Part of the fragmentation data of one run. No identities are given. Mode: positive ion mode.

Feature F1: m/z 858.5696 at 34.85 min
#m/z (Th),Rel. Int.
207.8821,52
651.5607,140
672.6224,71
673.5614,1000
760.6239,46
771.5261,556
822.6532,32
840.5692,170

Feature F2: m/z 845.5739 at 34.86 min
#m/z (Th),Rel. Int.
120.9655,81
163.1096,37
179.1032,37
184.0720,356
195.0020,34
217.1568,152
219.1729,1000
260.1631,73
337.2702,45
339.2902,39
340.2897,49
346.1751,110
389.3011,48
411.2830,34
457.2250,44
459.2465,70
460.2522,75
461.2523,46
488.2235,34
505.2300,129
506.2322,221
507.2359,217
509.2520,36
662.4781,48

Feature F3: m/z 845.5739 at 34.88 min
#m/z (Th),Rel. Int.
217.0703,136
219.1080,348
346.1751,203
505.3177,53
506.2675,100
507.3098,98
508.2561,37
509.3733,70
564.3280,1000
565.1144,34
576.3119,105
632.3205,689
660.6155,141
688.4402,81
782.6185,46
786.5361,34
827.5897,135

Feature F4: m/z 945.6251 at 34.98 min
#m/z (Th),Rel. Int.
219.2060,495
279.0024,163
301.2821,222
302.9996,325
362.2060,415
391.4540,166
407.3449,190
440.3129,319
496.0406,241
509.4465,189
523.2242,282
540.6003,160
549.7208,265
552.3240,620
580.1072,159
591.5925,223
592.5491,574
602.3478,153
630.2832,166
631.2941,151
633.4681,289
647.4636,182
685.5378,332
703.6521,309
714.6691,160
769.6904,324
770.5471,1000
791.5906,188
809.5306,214
844.4901,314
845.5587,259
871.5941,307
885.7147,494
900.6018,666
902.6357,158
927.6320,985

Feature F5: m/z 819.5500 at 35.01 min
#m/z (Th),Rel. Int.
184.1022,35
337.3676,159
338.3735,150
339.3901,225
340.3610,110
383.3272,44
415.3685,33
433.2838,228
457.3496,32
459.3280,247
462.3245,37
463.3963,64
481.2831,1000
482.2094,54
483.4189,41
507.3663,150
577.3636,31
578.4862,35
602.4507,31
633.7183,91
634.6403,727
679.6689,39
689.5455,31
719.6526,35
759.6409,35
761.6168,57
774.7975,36
784.6674,39
787.4451,42
800.7375,46
801.6395,416
802.6517,118
819.5414,269

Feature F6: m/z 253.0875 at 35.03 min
#m/z (Th),Rel. Int.
100.1152,37
123.0404,56
135.1156,35
137.1456,42
141.0398,31
161.1836,32
165.1168,34
169.1400,98
175.1429,50
179.1720,35
189.2272,39
193.1347,98
194.9789,858
195.7818,58
197.0903,69
210.1553,50
210.9891,838
211.8755,52
217.1870,229
223.2130,43
225.2149,96
235.1834,1000
236.0082,35

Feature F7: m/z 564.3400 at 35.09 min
#m/z (Th),Rel. Int.
219.1730,1000
260.1630,307
346.1744,371

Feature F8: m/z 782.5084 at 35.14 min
#m/z (Th),Rel. Int.
184.0722,662
219.1731,1000
260.1630,503
303.1686,231
346.1744,321

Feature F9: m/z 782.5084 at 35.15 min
#m/z (Th),Rel. Int.
183.9752,105
219.0843,45
260.0931,378
303.0972,78
346.1046,415
564.3204,1000
641.5945,50
723.5392,53
764.5977,32

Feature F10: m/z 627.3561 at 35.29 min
#m/z (Th),Rel. Int.
194.9568,200
203.1165,43
269.0555,69
339.3094,40
341.3063,1000
342.3242,31
455.5192,30
497.4333,31
546.5075,36
564.5480,31
569.3042,45
570.3000,37
608.6426,38
609.4456,109
610.3408,56

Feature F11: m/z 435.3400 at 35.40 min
#m/z (Th),Rel. Int.
98.9838,1000
109.1006,83
123.1171,56
149.0226,136
150.0258,98
210.9492,127
212.9479,32

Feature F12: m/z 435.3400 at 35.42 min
#m/z (Th),Rel. Int.
86.1139,251
99.0672,198
127.0080,740
128.0717,516
129.1115,124
141.0838,626
142.0829,646
143.0666,123
149.0921,63
151.0031,50
193.1813,43
210.9219,69
263.2575,74
274.9936,352
276.1041,758
277.0670,698
281.1451,51
289.1092,349
290.1676,768
291.1313,1000
293.2070,83
294.1553,195
295.1622,294
307.0689,70
308.1754,306
309.1194,239
321.0068,144
322.9289,631
324.8490,250
372.2443,74
375.1915,49
377.3240,94
379.2486,43
399.3853,91
417.2496,682
418.3991,53

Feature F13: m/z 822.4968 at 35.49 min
#m/z (Th),Rel. Int.
184.0617,126
368.2560,137
382.2295,45
386.2239,79
586.3875,454
587.3575,92
604.3850,221
605.5050,43
637.6139,192
681.6237,54
762.6012,31
763.7345,74
765.8167,37
766.6152,157
767.5000,42
779.6179,63
803.6176,37
804.6165,1000
805.5348,31

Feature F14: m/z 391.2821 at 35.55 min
#m/z (Th),Rel. Int.
71.0995,112
113.1090,329
148.9921,1000
166.9613,197
260.9575,251
279.1756,975
373.4608,71

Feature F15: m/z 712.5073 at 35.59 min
#m/z (Th),Rel. Int.
155.0215,246
163.1220,129
211.0108,279
246.2941,178
264.2741,184
284.2831,155
301.3510,206
302.3387,213
319.2552,352
325.2258,138
335.3703,213
347.3459,139
375.2668,216
376.3290,261
393.2542,128
394.2512,130
449.2299,267
450.2608,233
455.4613,160
456.5236,141
476.3517,148
527.4055,239
540.6963,160
558.6072,175
571.0380,132
576.6396,864
614.6588,517
631.4929,238
636.5389,133
649.5513,441
652.6282,157
667.5509,480
676.6931,170
694.4915,1000
695.2401,248
703.0757,135

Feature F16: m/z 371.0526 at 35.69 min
#m/z (Th),Rel. Int.
129.0181,83
146.9626,55
195.0083,210
241.0266,115
259.2295,260
268.3376,37
268.9948,33
294.9672,78
310.9900,87
313.1142,34
325.1630,46
326.2635,39
328.9789,1000
353.0933,183
354.3754,35
355.0751,648

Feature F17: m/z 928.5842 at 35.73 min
#m/z (Th),Rel. Int.
286.9767,459
287.9280,73
623.5271,1000
624.3033,44
664.6284,77
883.6527,44
928.5850,222

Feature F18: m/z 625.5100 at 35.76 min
#m/z (Th),Rel. Int.
129.0806,124
141.0840,160
143.1236,174
145.0341,192
159.0709,160
169.0974,162
173.1941,139
185.0889,129
186.0871,185
199.1148,139
201.0800,137
212.1233,177
221.2202,205
222.2019,152
239.2029,209
240.2625,166
241.2758,193
255.0531,131
266.2182,123
295.2389,275
313.2677,873
314.2909,1000
315.3152,526
325.2465,144
339.2894,420
341.3806,271
368.2502,362
369.2748,322
370.0769,147
440.3872,274
562.5580,150
565.3490,146
568.5548,148
580.4426,196
607.3843,668
608.3140,642

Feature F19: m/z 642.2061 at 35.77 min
#m/z (Th),Rel. Int.
149.0441,63
221.0836,42
223.0623,155
225.0421,38
237.0778,429
281.0495,162
285.0080,280
299.0601,164
341.0155,127
355.0679,1000
359.0269,143
371.0995,50
429.0875,37

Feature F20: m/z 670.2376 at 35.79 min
#m/z (Th),Rel. Int.
207.0930,58
223.0169,130
281.0910,34
355.0816,1000
369.2196,35
370.3659,36
371.1169,804
407.0821,54
429.1409,65
445.1332,475
463.2014,112
464.1818,41
577.1622,74
593.1448,934
607.2522,194

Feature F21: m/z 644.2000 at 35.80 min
#m/z (Th),Rel. Int.
222.9805,81
224.0244,40
224.9678,47
355.0343,161
356.0505,109
357.0277,267
371.0643,201
372.0856,121
373.0629,337
445.0873,75
446.1080,63
447.0886,239
579.1725,66
594.4552,168
595.1606,1000
609.1356,186

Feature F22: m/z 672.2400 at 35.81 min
#m/z (Th),Rel. Int.
207.0854,39
223.0528,104
224.0435,46
225.0741,46
355.0922,314
356.0963,253
357.0670,607
371.1052,249
372.0941,202
373.0906,429
431.1694,38
445.1647,111
446.1295,101
447.1156,302
579.0601,99
593.5461,35
595.0753,1000
608.7197,43
609.3452,187
654.5509,44
655.4487,38

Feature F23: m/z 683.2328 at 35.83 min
#m/z (Th),Rel. Int.
172.0358,103
194.9292,110
264.1710,292
283.3333,156
339.2037,110
381.1286,134
427.2707,317
497.4768,184
498.4998,729
502.6986,203
504.4299,131
521.0698,198
551.4065,244
553.4124,182
555.5828,145
559.6773,249
567.3950,133
580.6413,120
584.7118,122
585.6213,140
587.5618,158
595.5966,149
602.5976,111
605.8199,153
607.3529,184
619.6483,535
620.5959,309
621.2849,175
624.5989,975
625.5191,438
637.4916,217
638.5084,1000
651.2017,109
664.6384,542
665.4509,880
666.3521,104

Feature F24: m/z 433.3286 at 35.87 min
#m/z (Th),Rel. Int.
85.0776,282
99.0936,139
127.1017,518
141.0522,604
148.9839,80
275.1027,897
289.0977,1000
293.1517,226
307.1812,179
320.9370,37

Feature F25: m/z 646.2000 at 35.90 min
#m/z (Th),Rel. Int.
130.9998,193
149.0432,247
188.9996,187
223.0625,278
237.0778,932
238.0786,610
239.0744,1000
240.0762,211
283.0480,300
285.0065,434
286.0084,558
287.0046,802
300.0587,296
301.0578,649
356.0699,204
357.0651,888
358.0634,348
359.0638,580
361.0205,301
373.3203,182
475.4912,186
577.4592,199

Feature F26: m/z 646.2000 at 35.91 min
#m/z (Th),Rel. Int.
222.9778,48
225.0217,53
355.0667,36
356.0713,43
357.0673,193
358.0708,73
359.0226,118
371.1013,54
372.1197,62
373.0710,213
374.0437,123
375.1372,159
447.1622,98
448.1615,57
449.1223,106
581.1149,42
597.0520,1000
611.1527,169
628.5286,30

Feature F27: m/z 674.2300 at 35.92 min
#m/z (Th),Rel. Int.
209.0196,34
222.9897,62
224.0986,32
225.0647,63
355.0560,56
356.1113,113
356.9967,444
358.0271,260
359.0259,277
371.1273,90
372.1285,85
373.0464,388
374.0009,156
375.0702,204
433.1639,43
446.1187,31
447.1703,206
448.1916,127
449.1064,211
578.9374,42
581.1274,90
595.1522,37
596.2688,141
597.1274,1000
609.9824,41
611.1738,262
656.4905,83
657.4802,37

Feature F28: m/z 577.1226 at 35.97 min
#m/z (Th),Rel. Int.
149.1269,74
221.1254,667
237.2094,51
239.2657,146
263.2617,46
281.0526,431
286.2052,40
299.1636,54
311.1362,43
320.3307,42
321.3357,49
330.2297,42
341.2447,57
347.2783,45
355.1005,1000
414.9706,391
415.8662,64
433.4986,50
435.3116,45
445.2454,42
461.5007,54
489.0958,263
491.7254,45
503.1501,105
514.3585,67
516.4704,88
517.3777,195
519.3983,156
521.2881,48
531.5020,88
532.4313,54
541.4319,76
558.7147,264
559.5202,719
560.4934,163
568.7324,114

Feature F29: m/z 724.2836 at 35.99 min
#m/z (Th),Rel. Int.
184.0712,109
269.0524,67
359.3039,119
360.3477,188
361.3083,301
364.2207,555
365.2476,285
366.2718,192
386.2458,60
390.4148,202
433.3344,84
475.3810,83
538.4839,61
539.3572,143
552.4186,60
583.5885,195
584.3311,108
593.3099,122
600.5546,123
606.4452,79
625.6713,146
626.5144,151
627.5393,58
643.4602,106
648.4305,109
661.6069,136
663.8469,98
664.5476,106
665.4899,86
666.4963,129
679.5902,257
680.6013,117
681.6189,57
705.7590,176
706.5391,1000
707.5504,163

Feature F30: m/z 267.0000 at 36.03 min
#m/z (Th),Rel. Int.
98.9836,10
116.9666,5
123.0801,9
169.0853,18
249.1821,14
250.9653,19
251.9761,5
266.9976,1000

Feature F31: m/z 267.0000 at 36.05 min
#m/z (Th),Rel. Int.
109.0961,33
110.9935,53
123.1455,120
125.1133,42
145.0877,31
151.0976,42
155.1671,75
169.1435,251
179.1645,32
185.2122,40
191.1640,32
193.1372,79
203.1729,36
205.1725,39
207.1985,101
208.1887,44
209.1087,87
211.1399,153
221.2113,146
224.0359,56
225.1505,80
231.2460,215
248.2820,197
249.1534,1000
250.2206,53

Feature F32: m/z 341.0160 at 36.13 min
#m/z (Th),Rel. Int.
97.0945,124
123.1191,134
135.0471,72
151.1651,53
164.1457,75
209.1401,66
211.0192,57
213.2052,54
225.1756,76
234.8037,69
237.1786,60
247.2470,63
248.2368,188
249.2780,53
253.2247,90
263.2206,81
265.2687,75
275.2165,108
278.2813,91
280.3450,60
281.1976,733
282.3257,64
283.1504,56
284.2113,66
285.2529,244
295.2442,267
296.2044,152
299.2581,171
304.3712,70
305.2866,149
313.1059,109
322.3409,276
323.2298,1000
324.2011,239
325.0503,792
326.1176,542

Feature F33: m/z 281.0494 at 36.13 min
#m/z (Th),Rel. Int.
109.1007,6
179.0915,11
221.1387,16
254.9613,6
265.0184,115
266.9975,25
281.0498,1000

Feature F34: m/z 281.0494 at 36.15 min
#m/z (Th),Rel. Int.
121.1307,65
123.0348,66
135.1257,41
136.8839,66
139.1357,116
149.1403,31
155.0820,41
163.1994,45
177.0736,50
179.1979,34
185.1531,44
197.2158,43
199.1304,34
207.1252,87
209.0936,47
211.2212,74
221.1218,347
223.2565,111
225.1546,78
235.1517,155
239.1866,96
245.2062,394
253.2495,107
263.2371,1000
264.1752,117
272.2275,31

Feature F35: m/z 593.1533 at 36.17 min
#m/z (Th),Rel. Int.
191.0114,55
193.1198,73
195.0380,205
207.0879,53
221.1078,54
237.0766,73
267.1462,61
281.0305,96
310.1995,50
311.3612,60
313.2064,73
327.1882,58
355.0459,1000
371.1629,179
385.2911,67
399.4289,94
445.4103,50
481.2999,54
495.4598,123
505.4450,86
515.4919,74
517.3548,66
519.4137,94
530.4377,53
532.6447,50
533.4072,165
534.5001,65
535.4558,246
547.4511,82
548.5659,118
549.1969,54
557.5934,201
574.6058,364
575.5287,689
576.7814,235
585.1390,185

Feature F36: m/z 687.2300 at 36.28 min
#m/z (Th),Rel. Int.
237.0672,94
281.0347,111
341.0219,175
344.1319,141
355.2514,91
356.0538,200
357.0794,171
358.1048,103
429.0218,217
430.0762,937
431.0307,580
432.1262,1000
459.2992,119
469.3637,96
492.2396,92
557.3610,94
563.3641,159
578.1962,114
589.5297,211
597.5101,105
606.6541,102
608.6926,136
610.2064,151
611.4663,104
623.4918,92
627.5129,177
628.5200,131
629.2704,118
631.3868,110
642.0273,135
643.4044,92
651.7017,186
654.3568,96
668.7112,298
669.5337,721
670.5655,104

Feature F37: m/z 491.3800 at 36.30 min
#m/z (Th),Rel. Int.
403.0659,104
404.1069,33
445.4198,120
446.3789,1000
446.9975,67
455.5561,31
473.4065,159

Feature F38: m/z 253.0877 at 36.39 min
#m/z (Th),Rel. Int.
125.0287,54
137.1108,45
168.9761,70
175.0917,61
177.0670,53
179.1655,51
193.0011,122
194.9328,491
197.1332,84
207.1844,121
211.0565,867
217.1312,176
235.1211,1000
235.9308,63

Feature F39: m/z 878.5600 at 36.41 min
#m/z (Th),Rel. Int.
221.0711,81
476.3509,81
505.6100,71
539.3962,69
573.1001,84
597.7677,70
611.6667,73
621.5621,72
671.5984,165
693.6633,1000
711.7390,76
730.7229,87
737.8635,77
739.5814,119
759.8881,75
772.5532,98
780.7542,141
791.6268,750
793.9456,92
800.6813,103
804.6638,108
815.7440,176
817.7426,80
818.6129,129
819.8363,122
820.8081,654
826.6139,85
828.7230,70
832.6736,104
833.7097,199
835.8982,92
843.1292,112
844.0679,125
844.7701,78
860.7430,513
861.7638,95

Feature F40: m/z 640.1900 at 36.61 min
#m/z (Th),Rel. Int.
281.0181,1000
297.0487,774
299.0578,294
313.1991,52
314.3036,37
355.0178,323
371.0473,130
373.1095,183
383.2567,38
455.3687,121
505.1903,33
558.7191,53
566.1920,30
577.5128,67
582.3043,66
583.3531,220
584.3936,84
593.4899,39
594.5864,174
595.3126,472
621.7607,87
622.5131,242

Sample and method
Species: Mus musculus
MS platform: LTQ Orbitrap Velos
Study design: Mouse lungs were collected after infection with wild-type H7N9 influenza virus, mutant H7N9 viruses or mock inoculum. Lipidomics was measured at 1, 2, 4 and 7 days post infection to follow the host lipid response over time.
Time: 4 days
Material: lung
Method: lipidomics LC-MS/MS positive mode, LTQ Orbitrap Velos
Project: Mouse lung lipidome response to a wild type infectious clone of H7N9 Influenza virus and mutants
